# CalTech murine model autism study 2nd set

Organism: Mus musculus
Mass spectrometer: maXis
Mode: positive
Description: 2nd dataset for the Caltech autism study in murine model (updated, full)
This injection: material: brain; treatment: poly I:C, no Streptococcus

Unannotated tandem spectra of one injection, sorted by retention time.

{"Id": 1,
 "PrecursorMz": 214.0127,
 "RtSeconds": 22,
 "msms": [[102.903,70],[115.030,82],[152.054,114],[180.913,72],[192.987,52],[193.009,52],[198.056,80],[214.011,999]]}

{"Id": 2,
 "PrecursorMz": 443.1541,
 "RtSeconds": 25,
 "msms": [[136.062,837],[137.049,152],[152.058,83],[198.038,31],[268.105,999],[269.103,52]]}

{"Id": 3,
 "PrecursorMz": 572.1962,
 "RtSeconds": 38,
 "msms": [[136.062,988],[137.020,49],[137.047,753],[138.042,74],[198.036,51],[268.106,999],[269.008,46],[269.088,190],[269.112,216],[270.090,55],[327.080,128],[328.080,94],[428.041,57],[542.076,52]]}

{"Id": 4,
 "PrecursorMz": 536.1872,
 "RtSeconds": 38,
 "msms": [[86.099,36],[136.061,384],[137.047,550],[137.067,50],[169.062,55],[207.994,41],[233.150,57],[268.067,64],[268.105,999],[269.095,96],[365.718,39],[379.051,39],[442.030,36],[460.433,57]]}

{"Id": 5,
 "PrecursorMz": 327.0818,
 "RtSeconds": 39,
 "msms": [[84.044,75],[136.063,329],[138.045,52],[152.033,56],[166.088,58],[177.052,66],[180.024,56],[226.965,62],[240.032,68],[268.104,190],[317.361,64],[319.047,68],[325.078,83],[327.078,999]]}

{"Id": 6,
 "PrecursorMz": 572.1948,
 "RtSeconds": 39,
 "msms": [[97.030,36],[130.056,37],[136.063,503],[137.047,999],[138.052,102],[157.106,40],[158.938,61],[185.034,32],[268.106,804],[269.087,157],[327.050,40],[348.078,46],[428.033,82],[513.051,33]]}

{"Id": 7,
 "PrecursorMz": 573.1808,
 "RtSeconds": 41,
 "msms": [[136.063,905],[137.047,991],[137.072,56],[138.047,94],[148.059,59],[151.060,48],[268.103,999],[269.091,291],[284.064,47],[352.107,45],[428.037,51],[445.045,45],[537.846,44],[541.753,48]]}

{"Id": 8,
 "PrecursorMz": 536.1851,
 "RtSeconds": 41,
 "msms": [[97.029,47],[136.064,949],[137.046,599],[138.049,60],[188.095,39],[191.024,49],[233.152,92],[267.046,55],[268.048,49],[268.105,999],[269.088,207],[269.112,83],[270.027,44],[308.103,42]]}

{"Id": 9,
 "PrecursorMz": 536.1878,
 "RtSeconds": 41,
 "msms": [[86.083,31],[136.063,546],[137.046,454],[138.049,41],[268.104,999],[269.092,226],[270.113,33],[276.075,31],[309.004,31]]}

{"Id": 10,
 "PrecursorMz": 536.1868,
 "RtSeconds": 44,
 "msms": [[136.062,720],[137.047,458],[138.045,56],[244.020,43],[256.062,31],[268.105,999],[269.101,128],[270.089,50],[281.212,37],[355.086,47]]}

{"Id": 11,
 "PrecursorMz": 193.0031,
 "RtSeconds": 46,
 "msms": [[97.032,67],[119.894,65],[128.987,99],[136.062,207],[146.030,50],[164.983,71],[170.068,999],[171.025,56],[174.077,52],[174.951,58],[174.995,76],[176.984,56],[177.984,43],[183.021,82]]}

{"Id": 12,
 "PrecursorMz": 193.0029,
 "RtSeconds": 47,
 "msms": [[84.959,164],[88.017,134],[89.044,154],[112.071,119],[128.984,149],[136.038,119],[136.064,557],[146.999,244],[150.094,149],[164.985,139],[170.067,999],[177.109,154],[178.015,149],[193.004,283]]}

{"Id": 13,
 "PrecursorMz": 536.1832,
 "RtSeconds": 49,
 "msms": [[136.062,534],[137.047,541],[268.106,999],[269.103,126]]}

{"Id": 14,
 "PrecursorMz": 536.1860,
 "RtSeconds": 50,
 "msms": [[136.063,452],[137.047,375],[268.107,999],[269.089,148]]}

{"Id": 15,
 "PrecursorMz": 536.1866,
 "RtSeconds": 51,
 "msms": [[136.062,668],[137.047,496],[138.050,45],[268.106,999],[269.096,134]]}

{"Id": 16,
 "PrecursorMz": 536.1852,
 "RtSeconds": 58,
 "msms": [[136.063,556],[137.046,375],[268.106,999],[269.104,97]]}

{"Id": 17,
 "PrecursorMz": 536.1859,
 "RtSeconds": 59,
 "msms": [[136.063,617],[137.046,502],[268.105,999],[269.100,104]]}

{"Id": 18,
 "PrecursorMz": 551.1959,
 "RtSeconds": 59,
 "msms": [[112.080,48],[134.997,54],[136.061,200],[137.047,70],[152.057,999],[193.009,45],[233.011,51],[265.069,71],[268.105,288],[284.099,500],[285.100,54],[340.932,46],[422.484,48],[470.037,81]]}

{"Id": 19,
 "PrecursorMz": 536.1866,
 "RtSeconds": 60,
 "msms": [[136.063,554],[137.047,558],[138.047,35],[268.105,999],[269.089,139]]}

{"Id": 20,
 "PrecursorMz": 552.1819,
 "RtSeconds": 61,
 "msms": [[136.063,55],[137.047,68],[152.058,999],[153.064,94],[268.104,116],[284.098,451],[285.103,75],[291.070,43]]}

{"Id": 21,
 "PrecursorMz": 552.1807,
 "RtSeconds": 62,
 "msms": [[135.027,38],[137.046,120],[152.057,999],[153.044,53],[224.041,34],[269.117,51],[284.104,489],[329.038,65],[422.099,54],[442.989,33]]}

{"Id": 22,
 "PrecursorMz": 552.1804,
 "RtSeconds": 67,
 "msms": [[137.047,115],[152.058,999],[153.058,78],[154.056,41],[160.033,36],[246.982,37],[269.086,42],[278.976,34],[284.098,598],[285.105,56],[313.055,32],[329.046,42],[356.075,76],[422.104,93]]}

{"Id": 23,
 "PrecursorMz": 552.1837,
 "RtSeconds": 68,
 "msms": [[120.081,51],[136.058,53],[137.046,154],[152.016,75],[152.057,999],[153.056,118],[166.889,77],[284.014,79],[284.099,397],[285.106,96],[322.810,55],[373.046,51],[425.045,60],[493.986,58]]}

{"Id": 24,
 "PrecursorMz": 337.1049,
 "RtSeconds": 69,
 "msms": [[131.068,95],[136.060,113],[213.998,95],[217.086,113],[225.039,95],[230.064,95],[250.961,95],[261.008,104],[265.013,95],[268.240,136],[272.085,149],[333.032,131],[335.147,118],[337.105,999]]}

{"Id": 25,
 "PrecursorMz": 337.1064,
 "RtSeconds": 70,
 "msms": [[120.081,86],[136.042,93],[136.069,83],[145.099,100],[147.002,79],[150.020,86],[170.105,114],[174.968,90],[236.022,96],[256.030,100],[272.166,110],[274.056,83],[335.058,114],[337.106,999]]}

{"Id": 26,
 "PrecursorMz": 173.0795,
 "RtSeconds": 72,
 "msms": [[84.961,196],[85.066,145],[88.045,149],[90.902,107],[95.051,135],[96.046,98],[110.011,107],[115.035,131],[116.011,173],[136.039,51],[138.104,107],[144.002,233],[166.980,84],[173.079,999]]}

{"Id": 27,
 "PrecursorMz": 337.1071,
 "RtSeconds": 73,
 "msms": [[128.984,89],[136.064,92],[152.056,107],[166.021,89],[220.026,92],[221.965,133],[223.079,126],[243.112,122],[244.953,104],[246.003,166],[277.091,96],[279.119,133],[314.976,263],[337.108,999]]}

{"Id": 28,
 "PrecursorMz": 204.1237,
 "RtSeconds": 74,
 "msms": [[86.097,154],[112.078,180],[130.088,120],[131.096,114],[132.101,204],[139.045,107],[156.996,87],[157.135,77],[158.008,127],[183.027,124],[185.092,70],[185.131,90],[186.108,100],[204.126,999]]}

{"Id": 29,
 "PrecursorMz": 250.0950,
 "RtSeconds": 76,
 "msms": [[104.057,54],[119.026,54],[128.053,56],[134.051,48],[136.063,999],[137.065,104],[155.080,54],[160.060,54],[178.061,52],[221.047,48],[232.080,147],[245.113,48],[246.922,85],[250.092,578]]}

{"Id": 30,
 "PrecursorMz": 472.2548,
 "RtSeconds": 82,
 "msms": [[136.063,70],[179.034,62],[202.018,50],[209.097,80],[250.098,142],[256.181,55],[265.153,47],[271.832,48],[311.113,43],[347.002,48],[376.709,77],[450.005,49],[470.245,53],[472.255,999]]}

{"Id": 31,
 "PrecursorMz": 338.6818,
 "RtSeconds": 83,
 "msms": [[106.058,181],[129.098,141],[136.073,172],[155.083,221],[173.095,172],[197.051,172],[234.077,155],[276.133,208],[276.162,239],[312.158,146],[329.676,513],[330.174,252],[337.105,999],[338.682,225]]}

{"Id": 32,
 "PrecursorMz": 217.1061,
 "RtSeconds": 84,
 "msms": [[99.046,83],[104.070,83],[110.095,83],[118.079,77],[130.049,239],[133.926,67],[143.085,70],[148.060,153],[161.035,156],[172.057,93],[202.043,89],[203.031,83],[214.197,172],[217.103,999]]}

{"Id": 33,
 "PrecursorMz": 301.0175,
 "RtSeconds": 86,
 "msms": [[142.050,44],[169.066,68],[185.082,175],[186.091,486],[187.094,93],[204.036,130],[211.151,55],[219.049,110],[220.048,66],[221.059,999],[222.056,75],[223.056,303],[276.076,89],[301.022,321]]}

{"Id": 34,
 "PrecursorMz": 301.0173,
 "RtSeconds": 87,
 "msms": [[120.982,33],[144.072,33],[159.076,57],[169.061,43],[170.078,57],[174.022,41],[185.084,327],[186.091,374],[204.036,134],[221.060,999],[222.062,130],[223.058,248],[299.147,39],[301.016,265]]}

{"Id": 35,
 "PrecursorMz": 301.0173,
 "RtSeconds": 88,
 "msms": [[86.100,81],[107.064,52],[129.105,63],[131.086,46],[185.084,176],[186.092,256],[187.091,148],[187.111,133],[221.060,999],[222.063,94],[223.059,256],[295.683,44],[299.142,62],[301.021,198]]}

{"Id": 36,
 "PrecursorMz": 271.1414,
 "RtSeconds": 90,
 "msms": [[81.054,70],[84.080,82],[123.074,100],[133.099,75],[138.105,75],[147.062,70],[147.079,72],[173.036,98],[211.149,124],[253.115,147],[254.143,77],[258.171,88],[269.216,77],[271.141,999]]}

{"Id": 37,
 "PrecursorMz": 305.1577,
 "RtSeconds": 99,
 "msms": [[76.027,55],[120.083,122],[123.030,54],[136.063,117],[146.060,93],[154.053,67],[185.054,70],[188.073,57],[189.990,52],[215.064,62],[256.106,54],[282.131,78],[282.850,87],[305.159,999]]}

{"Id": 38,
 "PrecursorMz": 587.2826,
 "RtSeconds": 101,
 "msms": [[84.081,235],[86.098,169],[129.101,249],[146.065,244],[169.101,156],[186.125,109],[207.085,104],[227.102,126],[297.155,99],[342.130,134],[360.143,167],[584.141,104],[585.658,121],[587.287,999]]}

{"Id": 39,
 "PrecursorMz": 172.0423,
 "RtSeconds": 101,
 "msms": [[87.044,102],[131.985,160],[132.003,97],[135.012,121],[145.002,112],[147.993,112],[148.020,97],[150.019,306],[150.912,97],[154.942,116],[154.970,102],[157.037,107],[167.969,92],[172.044,999]]}

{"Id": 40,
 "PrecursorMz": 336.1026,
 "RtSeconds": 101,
 "msms": [[81.034,644],[110.074,566],[122.027,444],[154.093,511],[162.065,577],[188.069,500],[189.029,877],[190.036,455],[205.095,699],[271.127,544],[316.132,999],[334.136,566],[334.198,488],[336.103,644]]}

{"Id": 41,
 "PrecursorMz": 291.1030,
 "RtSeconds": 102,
 "msms": [[116.018,80],[130.083,103],[139.024,104],[145.035,118],[156.050,541],[158.051,79],[160.012,60],[184.043,191],[188.094,103],[191.025,52],[200.037,167],[242.049,85],[273.090,73],[291.104,999]]}

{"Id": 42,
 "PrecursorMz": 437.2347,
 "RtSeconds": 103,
 "msms": [[101.072,79],[110.071,140],[129.067,147],[155.085,149],[235.120,88],[344.689,78],[357.216,125],[373.204,417],[373.695,73],[374.202,88],[377.192,76],[428.736,86],[435.226,77],[437.236,999]]}

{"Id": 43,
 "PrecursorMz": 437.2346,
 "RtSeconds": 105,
 "msms": [[120.082,89],[127.089,126],[129.066,128],[130.050,152],[155.085,160],[212.103,125],[344.695,135],[357.211,128],[373.198,165],[386.153,96],[428.244,93],[434.735,91],[435.219,96],[437.234,999]]}

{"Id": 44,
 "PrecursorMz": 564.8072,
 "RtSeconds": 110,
 "msms": [[129.103,478],[157.136,254],[173.094,309],[199.105,258],[209.093,381],[219.133,322],[227.111,334],[252.140,250],[546.235,233],[560.311,275],[562.300,305],[562.630,292],[563.204,279],[564.806,999]]}

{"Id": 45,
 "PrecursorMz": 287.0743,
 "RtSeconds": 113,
 "msms": [[120.028,104],[120.080,78],[129.101,69],[132.005,81],[133.102,83],[150.131,81],[164.074,89],[212.089,89],[240.134,72],[266.150,146],[280.944,92],[285.101,72],[285.197,81],[287.078,999]]}

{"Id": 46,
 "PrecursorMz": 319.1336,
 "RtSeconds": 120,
 "msms": [[109.065,58],[116.020,54],[123.026,96],[126.092,61],[141.036,95],[162.029,59],[171.023,61],[184.084,106],[216.106,114],[270.086,74],[300.165,61],[301.182,62],[302.152,64],[319.133,999]]}

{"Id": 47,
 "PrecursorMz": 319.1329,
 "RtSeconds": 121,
 "msms": [[81.072,198],[132.077,198],[140.070,143],[167.058,274],[184.076,346],[216.109,152],[227.058,143],[247.074,169],[275.157,135],[299.823,245],[299.874,131],[300.142,139],[301.168,156],[319.137,999]]}

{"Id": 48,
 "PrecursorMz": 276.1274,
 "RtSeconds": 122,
 "msms": [[86.007,87],[123.085,87],[125.041,81],[132.021,87],[155.047,107],[172.133,142],[202.042,87],[213.932,81],[224.879,102],[230.126,142],[235.103,102],[259.166,84],[274.165,128],[276.129,999]]}

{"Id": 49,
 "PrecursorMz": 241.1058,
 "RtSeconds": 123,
 "msms": [[123.111,92],[132.011,118],[134.990,76],[151.090,52],[155.072,76],[183.044,44],[199.013,52],[202.053,52],[205.029,55],[222.977,42],[231.061,86],[237.971,55],[238.110,68],[241.107,999]]}

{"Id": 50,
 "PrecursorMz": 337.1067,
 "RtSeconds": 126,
 "msms": [[120.044,166],[131.057,134],[160.074,121],[167.074,134],[179.114,139],[195.995,121],[212.070,116],[240.936,121],[259.102,121],[291.259,143],[308.064,125],[319.150,125],[320.216,139],[337.107,999]]}

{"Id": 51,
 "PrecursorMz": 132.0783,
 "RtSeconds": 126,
 "msms": [[86.095,82],[90.057,94],[111.021,94],[112.029,91],[115.965,59],[122.020,50],[132.077,999]]}

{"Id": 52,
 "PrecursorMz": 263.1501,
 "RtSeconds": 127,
 "msms": [[113.060,999],[114.062,162],[115.935,71],[123.048,155],[134.061,87],[145.015,94],[157.002,65],[159.082,97],[180.159,84],[188.943,110],[201.093,68],[209.032,71],[218.121,136],[221.997,94]]}

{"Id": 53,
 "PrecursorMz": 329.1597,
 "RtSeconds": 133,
 "msms": [[142.034,156],[170.917,141],[172.064,135],[177.084,135],[179.056,146],[181.045,146],[209.170,156],[231.073,216],[243.130,161],[250.137,271],[307.087,161],[320.078,181],[327.152,206],[329.160,999]]}

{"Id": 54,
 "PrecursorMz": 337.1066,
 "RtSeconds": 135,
 "msms": [[101.025,104],[106.054,108],[140.069,133],[158.999,104],[159.970,158],[168.141,112],[177.007,100],[183.051,133],[186.988,120],[190.130,100],[192.100,124],[255.063,141],[335.278,112],[337.110,999]]}

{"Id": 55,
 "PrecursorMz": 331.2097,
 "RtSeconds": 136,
 "msms": [[79.054,88],[108.049,106],[109.105,75],[132.021,72],[149.058,80],[171.067,72],[176.897,95],[213.089,85],[232.977,70],[243.123,77],[272.153,85],[313.161,95],[329.193,500],[331.212,999]]}

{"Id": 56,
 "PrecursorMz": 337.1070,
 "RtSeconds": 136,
 "msms": [[120.078,136],[142.997,131],[172.949,207],[193.948,161],[195.022,172],[202.053,187],[205.161,166],[254.060,146],[264.019,151],[275.067,166],[286.109,146],[313.206,146],[319.292,131],[337.107,999]]}

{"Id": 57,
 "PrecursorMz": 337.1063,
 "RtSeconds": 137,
 "msms": [[88.040,112],[111.060,101],[136.067,119],[167.025,109],[210.045,101],[216.017,87],[219.990,116],[254.063,105],[270.101,80],[271.979,87],[296.949,80],[335.135,145],[335.252,166],[337.107,999]]}

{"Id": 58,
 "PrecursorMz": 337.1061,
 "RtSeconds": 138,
 "msms": [[96.032,120],[123.043,123],[129.070,86],[155.089,123],[179.089,100],[186.078,90],[212.016,86],[223.052,110],[233.036,169],[239.127,113],[254.887,113],[265.076,96],[318.135,93],[337.108,999]]}

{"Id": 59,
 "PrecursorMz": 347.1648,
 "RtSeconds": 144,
 "msms": [[86.096,97],[126.053,116],[145.922,116],[154.120,216],[162.028,95],[167.024,116],[195.080,166],[212.122,163],[240.096,103],[244.135,121],[244.156,127],[284.042,105],[295.101,163],[347.165,999]]}

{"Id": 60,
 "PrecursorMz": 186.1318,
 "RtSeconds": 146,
 "msms": [[89.043,135],[98.973,121],[102.970,116],[115.092,112],[117.981,251],[127.097,102],[135.087,139],[136.971,130],[163.117,999],[168.142,116],[176.082,163],[181.132,246],[181.960,116],[186.130,474]]}

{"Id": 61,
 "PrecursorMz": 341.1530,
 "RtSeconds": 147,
 "msms": [[84.046,83],[132.011,65],[145.090,88],[148.074,61],[163.076,159],[184.076,79],[197.078,65],[218.131,72],[235.132,61],[246.999,70],[268.921,65],[339.153,79],[339.186,63],[341.150,999]]}

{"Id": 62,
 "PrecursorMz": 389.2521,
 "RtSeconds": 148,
 "msms": [[97.064,54],[171.117,65],[178.077,56],[179.021,56],[207.059,56],[253.157,56],[297.184,54],[298.191,59],[310.973,63],[322.065,54],[332.211,61],[346.964,63],[387.222,61],[389.253,999]]}

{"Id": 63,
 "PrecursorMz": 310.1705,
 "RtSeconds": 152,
 "msms": [[138.022,999],[138.064,84],[140.017,119],[156.078,114],[164.066,84],[175.999,77],[188.928,79],[198.044,405],[199.046,189],[208.028,68],[228.958,79],[284.970,79],[289.144,75],[310.172,624]]}

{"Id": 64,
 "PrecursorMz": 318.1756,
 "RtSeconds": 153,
 "msms": [[95.042,83],[113.915,97],[121.096,83],[182.119,86],[182.156,114],[197.022,89],[201.171,125],[223.114,103],[240.124,75],[240.150,169],[241.141,83],[253.085,94],[286.120,89],[318.175,999]]}

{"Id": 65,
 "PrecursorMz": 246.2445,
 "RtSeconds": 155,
 "msms": [[83.085,67],[106.081,105],[123.120,97],[133.061,92],[183.101,113],[184.206,88],[189.059,92],[216.142,113],[218.121,113],[221.071,97],[224.102,113],[228.237,151],[246.247,999]]}

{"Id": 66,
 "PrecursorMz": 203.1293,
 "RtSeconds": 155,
 "msms": [[83.050,108],[83.090,100],[107.000,92],[119.088,104],[125.094,217],[126.956,108],[128.069,100],[131.079,100],[153.093,96],[179.026,124],[185.122,108],[192.021,132],[194.969,96],[203.131,999]]}

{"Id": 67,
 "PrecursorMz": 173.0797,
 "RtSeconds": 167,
 "msms": [[84.959,87],[128.110,77],[131.931,61],[147.071,71],[150.015,170],[150.062,48],[151.019,87],[159.004,100],[166.026,77],[168.945,93],[173.080,999]]}

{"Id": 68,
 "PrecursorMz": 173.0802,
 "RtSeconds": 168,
 "msms": [[103.023,105],[108.993,98],[122.017,82],[131.931,70],[149.942,246],[150.015,144],[150.080,74],[156.116,113],[167.956,117],[173.078,999]]}

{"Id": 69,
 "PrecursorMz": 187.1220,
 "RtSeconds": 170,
 "msms": [[100.072,59],[124.954,51],[129.064,72],[134.052,51],[135.088,49],[142.017,44],[155.104,68],[163.117,83],[164.982,49],[165.074,47],[168.075,63],[173.123,99],[181.014,68],[187.121,999]]}

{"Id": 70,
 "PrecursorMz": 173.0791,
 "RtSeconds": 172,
 "msms": [[96.090,105],[108.958,133],[119.001,81],[126.089,81],[127.026,105],[128.994,93],[131.930,201],[150.016,68],[150.989,97],[151.937,93],[173.080,999]]}

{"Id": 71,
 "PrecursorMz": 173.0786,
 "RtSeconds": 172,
 "msms": [[84.960,92],[100.987,104],[120.991,104],[128.984,73],[131.918,73],[132.004,73],[133.931,73],[140.055,138],[143.998,100],[149.060,127],[149.999,77],[150.019,265],[155.102,119],[173.082,999]]}

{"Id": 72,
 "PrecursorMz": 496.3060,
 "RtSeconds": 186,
 "msms": [[145.028,126],[155.010,106],[184.094,126],[210.927,120],[285.129,153],[307.289,120],[337.278,618],[338.276,186],[339.293,272],[357.308,183],[367.078,106],[478.294,999],[479.311,252],[480.290,136]]}

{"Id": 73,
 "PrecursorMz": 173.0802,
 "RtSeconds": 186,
 "msms": [[84.961,74],[90.903,60],[94.038,57],[105.038,81],[113.133,124],[115.036,117],[131.931,85],[132.005,71],[144.087,128],[149.943,71],[149.998,89],[150.017,89],[155.973,85],[173.079,999]]}

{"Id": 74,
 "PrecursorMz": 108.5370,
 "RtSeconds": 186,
 "msms": [[92.058,150],[96.514,121],[97.511,131],[98.512,999],[98.710,53],[105.015,126]]}

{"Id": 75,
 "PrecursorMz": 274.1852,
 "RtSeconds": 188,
 "msms": [[98.974,67],[115.057,70],[128.074,83],[133.068,232],[170.190,100],[228.047,73],[228.176,100],[253.089,151],[253.321,78],[254.246,89],[256.232,70],[257.162,118],[261.071,78],[274.184,999]]}

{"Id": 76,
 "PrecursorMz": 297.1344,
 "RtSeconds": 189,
 "msms": [[80.947,62],[105.069,60],[133.066,999],[134.066,165],[143.000,86],[145.101,58],[151.081,80],[218.167,60],[231.105,58],[233.045,82],[235.205,62],[279.238,77],[280.131,103],[297.135,273]]}

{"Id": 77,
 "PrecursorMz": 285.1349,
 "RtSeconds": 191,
 "msms": [[86.062,31],[100.076,73],[107.049,111],[118.087,43],[236.121,54],[263.123,57],[267.124,235],[268.125,31],[268.227,59],[268.266,999],[269.267,138],[285.137,45]]}

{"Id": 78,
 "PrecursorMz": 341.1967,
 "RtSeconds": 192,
 "msms": [[107.052,184],[147.083,145],[149.062,479],[161.086,92],[163.113,452],[237.036,103],[267.121,999],[268.129,410],[285.134,586],[286.138,239],[323.154,137],[323.185,436],[324.198,105],[339.175,221]]}

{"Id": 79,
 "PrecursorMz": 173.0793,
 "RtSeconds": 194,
 "msms": [[99.004,95],[113.021,124],[125.060,69],[129.990,120],[133.927,80],[146.979,84],[149.040,66],[149.989,84],[150.017,142],[166.076,55],[166.212,47],[173.080,999]]}

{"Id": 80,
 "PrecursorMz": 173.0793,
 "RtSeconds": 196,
 "msms": [[91.026,84],[99.002,90],[116.068,61],[128.040,154],[130.962,116],[132.005,141],[138.146,74],[141.998,93],[149.948,112],[150.015,157],[152.020,154],[157.011,84],[163.047,106],[173.081,999]]}

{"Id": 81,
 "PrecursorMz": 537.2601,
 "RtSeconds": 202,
 "msms": [[119.086,999],[120.092,49],[123.056,901],[124.053,43],[135.081,251],[136.087,35],[281.143,93],[415.214,812],[416.218,166],[417.223,47],[437.191,31]]}

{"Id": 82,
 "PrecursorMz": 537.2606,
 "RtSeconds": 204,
 "msms": [[119.086,999],[120.089,68],[123.056,964],[126.054,53],[135.079,368],[136.084,54],[184.077,143],[265.139,50],[265.217,51],[281.145,117],[415.216,665],[416.214,185],[437.189,80],[502.494,53]]}

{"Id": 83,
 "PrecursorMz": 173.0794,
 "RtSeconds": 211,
 "msms": [[90.904,77],[93.019,87],[99.006,125],[122.019,66],[132.005,80],[133.913,87],[150.011,209],[150.062,77],[150.895,45],[162.052,157],[173.082,999]]}

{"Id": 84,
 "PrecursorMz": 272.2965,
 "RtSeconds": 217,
 "msms": [[93.071,66],[97.063,92],[121.102,61],[126.031,71],[135.087,155],[148.040,82],[177.013,90],[201.972,61],[206.072,74],[209.043,71],[221.034,103],[232.988,69],[235.055,69],[272.298,999]]}

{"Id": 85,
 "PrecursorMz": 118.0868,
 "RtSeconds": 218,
 "msms": [[75.027,60],[102.043,77],[104.007,120],[118.085,999]]}

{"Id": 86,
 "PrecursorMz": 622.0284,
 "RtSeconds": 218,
 "msms": [[104.107,31],[125.995,34],[247.923,40],[264.265,32],[286.851,31],[361.275,402],[362.250,41],[393.976,46],[413.983,36],[415.971,38],[437.010,32],[540.002,122],[558.002,43],[622.028,999]]}

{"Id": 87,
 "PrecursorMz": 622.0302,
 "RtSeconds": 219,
 "msms": [[289.952,21],[306.076,23],[341.173,23],[349.967,29],[361.277,250],[362.279,38],[393.971,47],[413.974,26],[457.964,26],[478.969,25],[494.420,21],[527.000,22],[540.003,51],[622.028,999]]}

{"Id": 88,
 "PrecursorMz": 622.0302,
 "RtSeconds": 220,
 "msms": [[125.995,32],[167.999,30],[245.940,32],[247.942,38],[290.926,56],[331.953,28],[351.963,34],[361.277,132],[362.265,34],[455.987,43],[476.010,36],[477.992,48],[540.008,62],[622.028,999]]}

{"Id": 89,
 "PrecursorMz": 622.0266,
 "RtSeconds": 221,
 "msms": [[184.077,38],[245.940,38],[269.932,42],[290.927,35],[309.951,51],[311.950,40],[351.965,44],[361.276,107],[393.970,38],[475.994,89],[477.993,35],[540.010,67],[558.010,36],[622.028,999]]}

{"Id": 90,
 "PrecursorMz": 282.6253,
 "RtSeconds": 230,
 "msms": [[118.918,582],[136.931,999],[141.021,159],[154.936,325],[169.161,178],[172.951,748],[190.969,552],[203.977,172],[210.968,539],[214.266,221],[216.171,190],[228.978,496],[246.141,294],[247.249,233]]}

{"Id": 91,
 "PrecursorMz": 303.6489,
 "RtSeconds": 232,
 "msms": [[86.095,221],[101.043,198],[104.108,575],[125.004,216],[180.956,321],[184.074,999],[190.963,224],[198.221,327],[199.975,187],[213.165,192],[216.988,274],[240.103,237],[256.211,206],[258.049,206]]}
